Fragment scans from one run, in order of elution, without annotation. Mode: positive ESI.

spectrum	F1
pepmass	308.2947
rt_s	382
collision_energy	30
Product m/z,int %
308.2948,100
262.7162,6
53.8986,6
139.0798,6
$$$$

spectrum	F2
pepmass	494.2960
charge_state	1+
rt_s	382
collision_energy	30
Product m/z,int %
88.0106,100
99.0440,95
59.0603,94
440.7210,92
239.8903,91
284.8801,89
88.1124,82
$$$$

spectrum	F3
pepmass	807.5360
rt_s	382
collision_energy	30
Product m/z,int %
184.0732,100
185.0771,9
86.0967,5
$$$$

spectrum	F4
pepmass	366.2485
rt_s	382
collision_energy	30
Product m/z,int %
145.8914,100
272.2727,96
83.0496,89
88.9292,84
$$$$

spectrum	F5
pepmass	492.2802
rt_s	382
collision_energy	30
Product m/z,int %
102.1276,100
88.1119,79
59.0604,55
366.0933,51
267.1962,49
95.0852,47
156.9243,46
$$$$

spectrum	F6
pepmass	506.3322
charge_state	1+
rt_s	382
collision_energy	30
Product m/z,int %
88.1120,100
331.9328,27
386.0826,27
117.0996,24
$$$$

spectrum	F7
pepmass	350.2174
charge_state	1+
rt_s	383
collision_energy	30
Product m/z,int %
60.6529,100
59.3137,98
$$$$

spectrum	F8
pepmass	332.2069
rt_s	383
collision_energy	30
Product m/z,int %
169.0863,100
97.0650,75
63.9563,62
197.0115,62
81.1172,60
$$$$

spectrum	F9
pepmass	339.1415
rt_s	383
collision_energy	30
Product m/z,int %
209.0797,100
109.1007,73
316.3605,62
$$$$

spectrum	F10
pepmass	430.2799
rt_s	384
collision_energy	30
Product m/z,int %
88.1122,100
370.3135,77
322.3101,59
50.9090,34
269.0245,34
$$$$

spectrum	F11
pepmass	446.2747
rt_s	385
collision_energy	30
Product m/z,int %
88.1120,100
88.2165,31
189.9255,27
87.9976,25
$$$$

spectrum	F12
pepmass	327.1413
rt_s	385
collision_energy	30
Product m/z,int %
53.1894,100
219.5580,90
321.9804,87
58.0122,76
79.1820,76
$$$$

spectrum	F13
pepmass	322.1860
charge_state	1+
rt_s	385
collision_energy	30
Product m/z,int %
190.0172,100
171.7528,92
63.6025,88
215.8193,86
$$$$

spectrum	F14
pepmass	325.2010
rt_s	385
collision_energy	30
Product m/z,int %
169.0844,100
138.9432,80
177.0770,80
$$$$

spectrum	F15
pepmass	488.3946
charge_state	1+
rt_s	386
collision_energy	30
Product m/z,int %
376.2119,100
88.1124,72
432.2734,47
88.0755,41
99.0435,37
72.0814,34
422.3327,33
59.0604,29
179.8298,28
$$$$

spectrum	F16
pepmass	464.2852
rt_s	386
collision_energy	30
Product m/z,int %
97.0646,100
74.0961,98
234.2502,90
148.1567,88
53.9486,85
$$$$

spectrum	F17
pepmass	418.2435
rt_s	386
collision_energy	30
Product m/z,int %
88.1121,100
300.0369,57
59.0603,47
69.9399,37
$$$$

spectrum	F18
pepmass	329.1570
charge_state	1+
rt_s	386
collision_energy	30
Product m/z,int %
123.0804,100
268.9927,82
88.1123,78
289.2167,74
$$$$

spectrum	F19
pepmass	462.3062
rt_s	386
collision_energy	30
Product m/z,int %
88.1115,100
123.0792,68
352.2490,64
97.0646,62
$$$$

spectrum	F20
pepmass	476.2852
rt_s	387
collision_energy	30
Product m/z,int %
59.0603,100
88.1121,89
89.8547,77
89.0585,67
159.2142,67
97.1828,65
$$$$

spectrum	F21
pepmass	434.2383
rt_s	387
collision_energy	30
Product m/z,int %
88.1120,100
74.0966,49
141.0910,49
73.0356,44
$$$$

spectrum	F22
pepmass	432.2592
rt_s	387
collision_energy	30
Product m/z,int %
88.1118,100
53.6927,34
357.4625,29
63.6278,29
398.7611,29
77.7443,27
202.8892,26
85.4555,25
$$$$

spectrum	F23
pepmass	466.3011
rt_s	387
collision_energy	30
Product m/z,int %
151.1248,100
155.1511,98
227.8430,93
115.8802,92
$$$$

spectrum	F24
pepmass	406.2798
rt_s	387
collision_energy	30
Product m/z,int %
88.1121,100
302.6486,73
271.2769,72
87.4493,70
228.5344,69
83.1744,66
60.0810,62
$$$$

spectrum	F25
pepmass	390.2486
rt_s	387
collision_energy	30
Product m/z,int %
149.0229,100
167.0338,17
107.0383,10
351.8444,9
123.0803,9
57.0453,8
$$$$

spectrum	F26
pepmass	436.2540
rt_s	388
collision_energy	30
Product m/z,int %
149.0226,100
57.0698,21
175.6999,18
99.0440,18
59.3947,17
$$$$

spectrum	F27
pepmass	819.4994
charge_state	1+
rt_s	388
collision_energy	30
Product m/z,int %
184.0732,100
185.0775,8
$$$$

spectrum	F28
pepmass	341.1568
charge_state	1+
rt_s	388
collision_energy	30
Product m/z,int %
111.0887,100
54.9137,98
140.1273,97
183.9561,96
$$$$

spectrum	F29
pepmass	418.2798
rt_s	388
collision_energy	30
Product m/z,int %
88.1119,100
101.9845,46
149.8941,45
63.9704,41
$$$$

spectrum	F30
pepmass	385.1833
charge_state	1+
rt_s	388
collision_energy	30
Product m/z,int %
143.0706,100
109.0642,64
88.1120,62
97.0643,53
53.8978,48
202.8016,47
177.2110,45
204.0769,43
$$$$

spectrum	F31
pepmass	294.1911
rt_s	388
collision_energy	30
Product m/z,int %
197.0521,100
63.0159,97
228.4850,93
252.6584,89
$$$$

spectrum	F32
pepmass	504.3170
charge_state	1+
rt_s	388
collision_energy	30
Product m/z,int %
88.1120,100
125.3401,69
60.1880,65
100.6630,59
314.0360,57
$$$$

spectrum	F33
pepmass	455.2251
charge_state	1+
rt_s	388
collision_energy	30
Product m/z,int %
64.9331,100
83.4352,98
105.1673,93
106.8866,86
73.0628,83
$$$$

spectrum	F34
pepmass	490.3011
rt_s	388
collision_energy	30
Product m/z,int %
88.1121,100
118.7373,66
257.0526,65
66.3120,62
85.8495,58
206.0693,55
$$$$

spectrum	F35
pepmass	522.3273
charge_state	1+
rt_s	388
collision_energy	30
Product m/z,int %
60.2784,100
59.4935,98
299.6379,97
115.1782,89
59.4833,85
88.7524,83
$$$$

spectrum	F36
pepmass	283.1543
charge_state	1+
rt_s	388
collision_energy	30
Product m/z,int %
101.0267,100
72.8638,93
77.3932,92
115.1366,91
55.4703,88
65.1843,88
71.1729,84
104.9913,81
$$$$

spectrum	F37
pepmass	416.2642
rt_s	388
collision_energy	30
Product m/z,int %
88.1123,100
333.6590,79
$$$$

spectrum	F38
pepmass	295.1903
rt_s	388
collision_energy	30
Product m/z,int %
225.6265,100
218.1216,97
153.8414,85
$$$$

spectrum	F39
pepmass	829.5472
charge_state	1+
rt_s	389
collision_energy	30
Product m/z,int %
184.0733,100
185.0766,29
186.0776,16
$$$$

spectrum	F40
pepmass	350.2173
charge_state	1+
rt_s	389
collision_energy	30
Product m/z,int %
300.8950,100
130.1734,99
324.7347,97
88.2176,92
89.3535,84
$$$$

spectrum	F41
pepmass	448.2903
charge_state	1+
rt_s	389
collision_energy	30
Product m/z,int %
63.6195,100
305.6308,92
$$$$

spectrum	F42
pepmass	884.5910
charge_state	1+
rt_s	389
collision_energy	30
Product m/z,int %
184.0732,100
$$$$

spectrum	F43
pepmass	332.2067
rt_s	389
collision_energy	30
Product m/z,int %
149.9291,100
228.3164,98
147.4438,90
69.9435,90
178.5093,83
$$$$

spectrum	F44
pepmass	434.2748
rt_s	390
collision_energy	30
Product m/z,int %
92.8945,100
295.1819,94
159.0718,94
240.9802,90
$$$$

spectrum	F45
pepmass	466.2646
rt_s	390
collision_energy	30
Product m/z,int %
392.0953,100
98.2088,86
255.5532,82
59.8836,81
$$$$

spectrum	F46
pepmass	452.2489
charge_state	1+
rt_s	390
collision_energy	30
Product m/z,int %
426.6262,100
50.4578,93
93.0034,89
121.1158,87
136.0504,86
79.4024,86
$$$$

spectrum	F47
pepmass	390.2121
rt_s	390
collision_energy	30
Product m/z,int %
149.0235,100
57.0696,21
105.9133,17
222.7888,15
$$$$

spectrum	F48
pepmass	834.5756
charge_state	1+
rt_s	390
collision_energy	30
Product m/z,int %
184.0732,100
$$$$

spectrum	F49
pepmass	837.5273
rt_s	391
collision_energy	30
Product m/z,int %
184.0732,100
665.4528,18
146.9814,13
524.3147,12
666.4616,6
$$$$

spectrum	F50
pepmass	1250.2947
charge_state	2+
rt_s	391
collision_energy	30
Product m/z,int %
184.0732,100
665.4537,33
524.3137,25
848.5159,18
789.4472,12
666.4557,11
849.5196,11
826.5381,9
790.4503,8
525.3183,5
$$$$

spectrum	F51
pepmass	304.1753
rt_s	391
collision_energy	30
Product m/z,int %
53.7088,100
51.4061,81
139.1620,77
80.3889,76
55.5883,73
88.8135,72
78.5823,71
118.4315,70
60.3260,69
54.9107,69
$$$$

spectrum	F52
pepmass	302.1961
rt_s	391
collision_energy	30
Product m/z,int %
155.9732,100
$$$$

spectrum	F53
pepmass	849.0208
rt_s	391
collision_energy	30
Product m/z,int %
665.4535,100
146.9816,60
666.4570,49
789.4462,15
790.4492,9
184.0730,6
487.2216,5
643.4702,4
$$$$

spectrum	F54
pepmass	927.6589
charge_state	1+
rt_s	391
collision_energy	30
Product m/z,int %
184.0727,100
594.1411,44
578.5542,41
518.2153,39
351.4046,39
504.5425,39
353.8914,38
910.6459,37
383.8658,37
489.3120,36
228.7529,36
156.1490,35
332.8429,35
386.3113,35
403.7013,35
132.0860,35
161.9838,34
131.0152,34
203.1168,34
192.2315,34
401.8358,34
356.7334,34
$$$$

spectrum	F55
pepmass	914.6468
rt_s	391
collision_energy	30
Product m/z,int %
184.0740,100
123.1172,52
285.1811,46
566.5214,38
239.2083,38
196.2531,35
$$$$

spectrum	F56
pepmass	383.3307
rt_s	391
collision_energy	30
Product m/z,int %
83.0856,100
95.0853,88
57.0698,67
109.1005,67
71.0854,54
278.0421,49
268.2162,46
$$$$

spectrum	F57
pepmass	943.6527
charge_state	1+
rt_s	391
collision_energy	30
Product m/z,int %
184.0731,100
524.3178,11
826.5400,8
301.0153,7
184.0522,5
300.0155,5
$$$$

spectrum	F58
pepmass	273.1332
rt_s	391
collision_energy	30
Product m/z,int %
87.6092,100
65.8453,98
245.9463,93
$$$$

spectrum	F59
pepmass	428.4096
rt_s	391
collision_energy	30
Product m/z,int %
105.6578,100
135.0034,91
379.3317,91
121.8080,88
$$$$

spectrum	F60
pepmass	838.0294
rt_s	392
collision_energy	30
Product m/z,int %
184.0731,100
665.4563,8
146.9812,6
524.3138,5
$$$$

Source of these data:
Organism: Caenorhabditis elegans
Instrument: Thermo Orbitrap ID-X Tribrid
Method: positive mode lipidomics, C18
Time: day 1 adult
Medium: NGM plates with OP50, 51 mM NaCl
Genotype: wild type
Material: whole worms (day 1 adults)
Sample: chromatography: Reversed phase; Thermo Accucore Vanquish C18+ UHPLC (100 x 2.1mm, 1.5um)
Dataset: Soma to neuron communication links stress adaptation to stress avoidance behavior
